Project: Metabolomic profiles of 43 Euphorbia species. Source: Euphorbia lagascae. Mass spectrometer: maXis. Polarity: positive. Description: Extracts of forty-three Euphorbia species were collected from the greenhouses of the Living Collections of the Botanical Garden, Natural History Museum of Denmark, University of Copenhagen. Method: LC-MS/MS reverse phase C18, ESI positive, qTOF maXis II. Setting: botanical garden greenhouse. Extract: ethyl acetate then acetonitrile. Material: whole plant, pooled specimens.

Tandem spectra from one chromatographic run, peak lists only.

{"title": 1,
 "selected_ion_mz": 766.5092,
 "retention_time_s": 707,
 "mz": [91.055, 93.073, 107.086, 121.102, 169.103, 189.159, 199.147, 217.158, 235.169, 261.219, 291.192, 309.204, 310.211, 335.257, 336.262, 569.418, 570.417, 587.430],
 "intensity": [26, 42, 45, 79, 25, 34, 41, 72, 109, 25, 29, 711, 35, 922, 173, 999, 194, 51]}

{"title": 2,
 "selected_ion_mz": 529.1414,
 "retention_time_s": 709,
 "mz": [91.054, 92.056, 123.026, 152.983, 181.098, 240.084, 241.086, 272.055, 273.059, 332.022],
 "intensity": [999, 29, 60, 243, 33, 424, 26, 596, 47, 89]}

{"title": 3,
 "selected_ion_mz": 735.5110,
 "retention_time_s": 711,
 "mz": [93.072, 105.068, 117.066, 171.132, 207.126, 213.168, 219.100, 219.180, 259.169, 302.241, 304.262, 335.256, 341.283, 560.311, 561.323, 609.448, 610.445, 735.507],
 "intensity": [86, 127, 37, 39, 43, 43, 96, 45, 58, 70, 999, 535, 51, 51, 43, 482, 104, 99]}

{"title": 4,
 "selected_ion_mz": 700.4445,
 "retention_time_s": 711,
 "mz": [139.035, 181.122, 209.116, 223.127, 229.142, 333.201, 335.257, 389.229, 393.219, 461.266, 462.285, 503.303, 504.308, 543.325, 613.366, 653.413, 654.403, 700.449],
 "intensity": [322, 233, 274, 272, 282, 246, 332, 198, 214, 245, 197, 273, 251, 203, 330, 382, 389, 999]}

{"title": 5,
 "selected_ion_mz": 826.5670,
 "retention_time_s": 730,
 "mz": [121.102, 161.129, 229.141, 257.186, 269.176, 275.199, 309.207, 335.256, 337.272, 337.315, 338.278, 349.237, 491.367, 531.406, 571.428, 611.462, 612.469, 629.472],
 "intensity": [100, 78, 322, 86, 189, 214, 127, 122, 999, 87, 151, 315, 173, 277, 203, 286, 150, 182]}

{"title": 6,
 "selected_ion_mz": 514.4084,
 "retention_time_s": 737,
 "mz": [109.103, 121.100, 155.070, 163.147, 177.164, 191.178, 205.122, 317.320, 318.323, 335.329, 336.333, 353.340, 354.340, 419.350, 420.351, 437.346, 461.362, 462.363],
 "intensity": [49, 47, 546, 70, 84, 64, 85, 387, 73, 576, 77, 401, 61, 999, 182, 49, 371, 65]}

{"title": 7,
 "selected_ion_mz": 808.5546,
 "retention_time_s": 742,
 "mz": [95.085, 121.100, 133.102, 147.117, 159.117, 161.132, 241.195, 259.205, 261.219, 331.226, 333.242, 334.244, 335.257, 336.263, 337.273, 593.456, 611.466, 612.470],
 "intensity": [48, 49, 66, 54, 79, 52, 74, 278, 152, 55, 598, 67, 672, 74, 80, 150, 999, 209]}

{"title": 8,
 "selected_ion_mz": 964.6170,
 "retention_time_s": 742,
 "mz": [145.049, 163.060, 217.158, 257.189, 259.205, 269.173, 275.201, 291.193, 313.273, 314.276, 333.241, 349.236, 507.403, 547.435, 571.466, 587.469, 589.481, 590.484],
 "intensity": [71, 85, 79, 71, 344, 80, 132, 85, 999, 105, 398, 183, 261, 150, 96, 91, 602, 139]}

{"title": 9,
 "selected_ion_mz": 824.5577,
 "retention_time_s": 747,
 "mz": [257.190, 259.205, 261.221, 275.201, 291.196, 333.242, 335.258, 336.261, 349.238, 489.358, 529.388, 530.390, 569.420, 593.454, 609.452, 611.468, 612.469, 824.551],
 "intensity": [52, 158, 118, 114, 62, 286, 961, 111, 167, 154, 260, 57, 151, 81, 111, 999, 182, 108]}

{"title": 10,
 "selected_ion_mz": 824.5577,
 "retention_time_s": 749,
 "mz": [257.191, 259.206, 261.221, 269.175, 275.201, 291.196, 333.243, 335.259, 336.261, 349.237, 489.356, 529.389, 569.419, 593.456, 609.452, 611.468, 612.470, 824.553],
 "intensity": [64, 169, 127, 53, 122, 64, 280, 999, 103, 172, 121, 226, 148, 70, 108, 810, 171, 78]}

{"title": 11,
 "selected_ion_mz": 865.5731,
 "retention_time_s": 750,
 "mz": [97.099, 119.091, 146.099, 161.091, 168.076, 175.072, 175.151, 184.113, 185.090, 231.217, 311.270, 335.274, 351.231, 380.154, 409.232, 633.415, 741.558, 865.572],
 "intensity": [79, 132, 65, 103, 91, 74, 91, 106, 81, 99, 69, 127, 91, 74, 58, 61, 74, 999]}

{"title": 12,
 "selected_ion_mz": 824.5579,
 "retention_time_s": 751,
 "mz": [257.189, 259.205, 261.221, 269.174, 275.200, 291.195, 333.242, 335.259, 336.260, 349.237, 489.357, 529.388, 569.417, 593.455, 609.450, 611.467, 612.469, 824.552],
 "intensity": [77, 205, 121, 56, 142, 55, 295, 999, 111, 177, 99, 203, 141, 65, 92, 719, 144, 61]}
